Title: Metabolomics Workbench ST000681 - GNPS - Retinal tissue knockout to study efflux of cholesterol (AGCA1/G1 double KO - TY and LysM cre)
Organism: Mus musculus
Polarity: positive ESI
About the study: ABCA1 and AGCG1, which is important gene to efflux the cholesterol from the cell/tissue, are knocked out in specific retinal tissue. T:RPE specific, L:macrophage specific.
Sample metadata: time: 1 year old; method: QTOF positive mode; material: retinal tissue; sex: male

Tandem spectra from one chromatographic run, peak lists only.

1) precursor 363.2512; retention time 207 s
m/z  Abundance
57.0732  37
59.0714  25
116.0705  35
125.0946  146
149.0193  239
149.0357  119
251.0480  155
258.2485  210
317.1179  1000
317.1498  174
317.2114  232

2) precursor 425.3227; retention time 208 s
m/z  Abundance
59.0607  17
251.0442  18
292.9870  18
317.1109  18
317.1262  33
317.2139  18
317.2768  29
326.2975  15
360.2536  16
363.2493  74
363.3237  28
368.2765  44
381.2026  44
381.3020  305
381.3442  26
381.8877  16
385.1797  32
385.2219  38
385.3086  62
385.3338  224
385.3875  16
425.3251  1000

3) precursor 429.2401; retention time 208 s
m/z  Abundance
59.0628  91
149.0232  23
317.1181  60
317.2014  30
363.1849  23
363.2569  35
363.2783  27
363.3207  40
381.2518  31
381.2954  253
385.1749  53
385.1929  40
385.2265  35
385.3359  141
407.3695  27
425.2526  23
425.3241  1000
425.3976  47
429.2414  326

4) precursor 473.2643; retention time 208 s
m/z  Abundance
59.0627  178
88.1145  25
251.0397  21
363.2541  102
363.2843  40
363.3074  30
363.3274  49
368.2747  60
381.2946  200
385.2316  28
385.2975  39
385.3338  142
413.2662  23
425.2128  23
425.3246  1000
429.1987  25
429.2399  408
429.3011  47
429.3309  32
473.2664  137

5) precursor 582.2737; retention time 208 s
m/z  Abundance
215.1424  74
223.0549  116
279.1124  124
317.1171  22
362.3036  22
363.2529  36
363.2943  40
381.2051  26
381.2944  132
385.3310  70
425.3246  698
425.4217  23
429.2422  364
429.3200  56
429.3425  24
429.3722  23
453.1245  81
473.2646  188
473.3829  43
509.1827  319
565.2463  1000
582.2714  166

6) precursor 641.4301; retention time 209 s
m/z  Abundance
59.0637  44
215.1437  39
219.1768  93
279.1148  78
301.1382  67
425.3273  222
429.2365  96
439.3421  54
453.1245  71
473.2537  92
473.3456  48
509.1826  290
565.2490  1000
569.3310  36
569.3884  240
582.2723  145
582.4761  38
582.5016  39
586.3259  44
586.4196  493
586.4883  63
641.4265  52

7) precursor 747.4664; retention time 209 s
m/z  Abundance
163.1126  78
219.1767  258
276.0985  116
425.3174  157
429.2391  178
438.2088  107
473.2677  99
506.1912  329
509.1865  377
562.2495  219
562.2768  79
565.2500  1000
569.3760  341
582.2682  217
586.4222  489
618.3196  813
641.3572  79
641.4510  546
641.5238  113
674.3834  270
730.4705  99
747.4601  419

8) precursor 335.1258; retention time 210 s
m/z  Abundance
59.0596  9
59.0661  9
123.1191  82
149.0241  395
152.0594  46
177.0588  74
177.0645  82
223.1703  18
233.1191  113
251.0419  59
251.1321  176
251.1837  317
251.2033  78
335.1223  1000

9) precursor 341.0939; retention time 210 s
m/z  Abundance
57.0725  57
59.0607  39
117.0153  109
128.9553  96
149.0260  508
149.0531  21
149.0660  82
163.1191  65
166.0916  87
167.0917  87
168.0673  164
193.1360  70
247.0428  53
251.0509  147
251.2097  27
253.1226  54
335.1199  1000
335.1364  482
335.2188  123
335.2929  123
341.0983  544

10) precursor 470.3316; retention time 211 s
m/z  Abundance
133.0846  111
175.1299  82
239.1532  101
263.2814  81
303.1835  87
335.1272  185
341.0906  344
341.1271  86
352.2378  140
358.3700  1000
359.0252  165
421.3562  217
429.0864  127
438.1930  72
438.2248  91
438.2926  78
438.3813  116
453.3050  142
464.3362  107
464.3690  119
464.3881  98
470.3386  253

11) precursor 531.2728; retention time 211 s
m/z  Abundance
119.0867  1000
133.0647  249
159.0669  142
235.1466  38
251.1790  40
307.1238  62
335.1205  45
341.0926  73
341.1636  53
358.3703  256
381.2996  184
397.1971  91
438.2892  67
441.3177  44
453.3164  40
464.3759  60
470.3362  122
470.4215  44
518.2860  48
518.3694  81
518.3944  44
531.2767  665

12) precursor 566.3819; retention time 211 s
m/z  Abundance
119.0862  277
133.0648  131
159.0643  79
243.1093  46
307.1206  71
335.1248  57
358.3671  157
381.3011  157
397.2007  89
411.1864  77
438.1993  48
453.3172  50
464.3651  56
470.3289  104
470.3655  55
470.4301  43
518.3725  102
531.2734  1000
531.4040  128
549.3404  54
549.3655  92
566.3843  57

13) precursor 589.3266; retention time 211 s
m/z  Abundance
59.0632  722
133.0619  39
159.0671  41
263.1333  45
358.3682  150
381.3009  168
397.1982  96
438.3867  39
464.3800  50
464.4039  40
470.3271  77
470.3600  45
518.3599  50
518.4185  44
531.2719  849
531.3813  56
531.4326  50
549.3641  132
566.3851  38
566.4108  97
566.4516  67
589.3240  1000

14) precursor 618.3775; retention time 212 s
m/z  Abundance
88.1133  101
231.0978  34
358.3739  128
381.2858  48
381.3043  43
397.2036  50
411.1913  39
470.3448  102
470.3886  36
483.3742  34
518.2999  63
518.3542  32
531.2769  531
531.3977  48
549.3381  71
589.3271  1000
607.3311  58
607.3601  46
607.4080  31
607.4324  53
607.4753  82
618.3816  176

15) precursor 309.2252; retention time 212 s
m/z  Abundance
57.0366  188
57.0723  94
59.0500  881
59.0586  369
101.0676  1000
123.0833  414
125.0279  139
127.0832  140
142.0865  297

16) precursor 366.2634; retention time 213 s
m/z  Abundance
88.1138  1000
149.0230  117
205.0886  27
293.1983  21
293.2846  29
310.3116  128

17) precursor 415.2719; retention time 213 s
m/z  Abundance
119.0843  108
149.0235  1000
167.0330  58
279.1605  85
391.2852  285
396.2507  56
396.2700  32
396.3417  28
415.2756  212

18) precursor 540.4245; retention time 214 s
m/z  Abundance
133.0650  114
149.0228  668
165.0926  165
191.1068  468
211.0938  185
217.0859  119
253.1081  469
271.1123  207
279.1637  178
307.1198  121
363.1686  259
389.2641  148
391.2852  828
415.2190  184
415.2765  1000
419.2455  248
475.2989  265
492.3169  200
492.3593  221
492.4021  497
523.4077  677
540.4296  886

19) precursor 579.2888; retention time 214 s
m/z  Abundance
149.0229  65
165.0919  109
191.1074  212
211.0966  57
235.0952  68
253.1065  138
271.1148  176
301.1417  1000
307.1141  60
363.1728  55
391.2860  225
396.2611  52
415.2080  61
415.2737  299
475.2854  53
475.3053  99
492.3946  54
492.4203  59
523.4017  275
540.4257  322
540.4604  60
579.2896  128

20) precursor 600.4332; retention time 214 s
m/z  Abundance
191.1082  101
211.0947  35
253.1030  52
271.1171  95
279.1608  34
301.1406  1000
327.1895  40
363.1631  45
391.2867  149
415.2734  170
415.3445  36
419.2397  33
475.3232  34
492.3587  45
492.4333  33
523.3994  144
540.4289  203
540.4844  33
579.2863  107
579.3500  52
579.3829  83
579.5056  51

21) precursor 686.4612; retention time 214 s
m/z  Abundance
149.0234  411
167.0344  130
191.1081  48
205.0862  106
271.1178  76
279.1593  336
301.1423  691
391.2820  1000
415.2728  104
425.3349  45
453.3588  67
475.3007  57
492.3875  50
523.4037  146
540.3485  63
540.4278  139
579.2953  102
579.3707  90
579.3990  59
600.4489  200
600.4781  121
686.4601  63

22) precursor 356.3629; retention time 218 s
m/z  Abundance
59.0625  358
163.0784  28
297.3517  25
298.3108  1000
302.1405  70
302.1677  22
310.2268  23
320.2301  26
320.2838  26
320.3008  35
327.0028  24
327.0799  113
327.2904  50
339.3297  22
343.1764  42
343.2102  33
343.3099  23

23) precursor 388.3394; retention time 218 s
m/z  Abundance
71.0891  28
111.0468  63
129.0550  277
147.0648  158
241.1779  69
259.1898  178
267.2695  173
285.2787  68
298.3093  271
301.1415  330
302.1432  32
327.0772  27
339.3360  27
341.3057  1000
343.1642  38
359.3134  565
371.2265  45
371.3158  375
376.3028  25
376.3390  109
383.3303  964
388.3415  35

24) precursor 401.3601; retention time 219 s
m/z  Abundance
59.0654  33
109.1039  147
127.1124  49
147.0644  56
239.2364  52
241.1755  48
241.1863  31
259.1854  135
267.2698  90
285.2815  50
298.3114  250
301.1403  253
341.3075  648
343.1491  33
359.3150  326
365.3378  97
371.2253  63
371.3138  367
383.2487  31
383.3368  1000
388.1969  31
388.3308  53

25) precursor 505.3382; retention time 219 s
m/z  Abundance
59.0633  287
259.1859  48
298.3164  112
301.1420  164
311.3153  37
341.3089  273
359.3151  125
365.3412  134
371.3140  203
376.3372  38
383.2611  41
383.2986  50
383.3416  368
388.2425  46
388.2620  36
388.3423  52
401.3038  61
401.3423  171
401.3664  42
470.3446  40
478.2553  34
478.3890  1000

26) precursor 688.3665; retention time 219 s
m/z  Abundance
149.0225  159
261.1514  49
279.1603  66
298.3105  88
301.1408  81
341.3073  187
359.3156  172
365.3436  76
371.3149  176
383.3338  395
391.2861  214
392.2914  92
393.2940  101
401.2100  61
401.3427  248
431.2280  128
478.3911  1000
505.3442  493
549.2627  45
551.2847  142
671.3409  101
688.3640  302

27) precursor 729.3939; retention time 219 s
m/z  Abundance
59.0651  118
149.0242  172
341.3029  163
359.3145  134
383.3252  157
383.3518  222
391.2876  322
392.2841  237
393.2839  159
401.3319  148
431.2278  194
478.3852  992
505.3391  545
551.2943  223
671.3304  171
671.3719  130
688.3624  403
688.3969  92
688.4550  123
688.5165  757
688.5723  165
729.3972  1000

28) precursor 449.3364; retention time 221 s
m/z  Abundance
59.0638  550
301.1424  74
381.2984  125
413.2676  1000
449.3374  273

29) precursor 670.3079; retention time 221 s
m/z  Abundance
353.1880  30
413.2667  145
449.3386  70
541.1592  87
595.2966  53
597.2203  230
651.3557  436
653.2820  1000
668.3867  73
670.3069  221

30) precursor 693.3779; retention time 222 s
m/z  Abundance
59.0627  47
413.2659  53
414.2697  31
415.2717  36
449.3397  20
541.1578  99
595.2979  22
597.2172  277
651.3596  161
653.2807  1000
668.3864  25
670.3077  172
693.3785  483
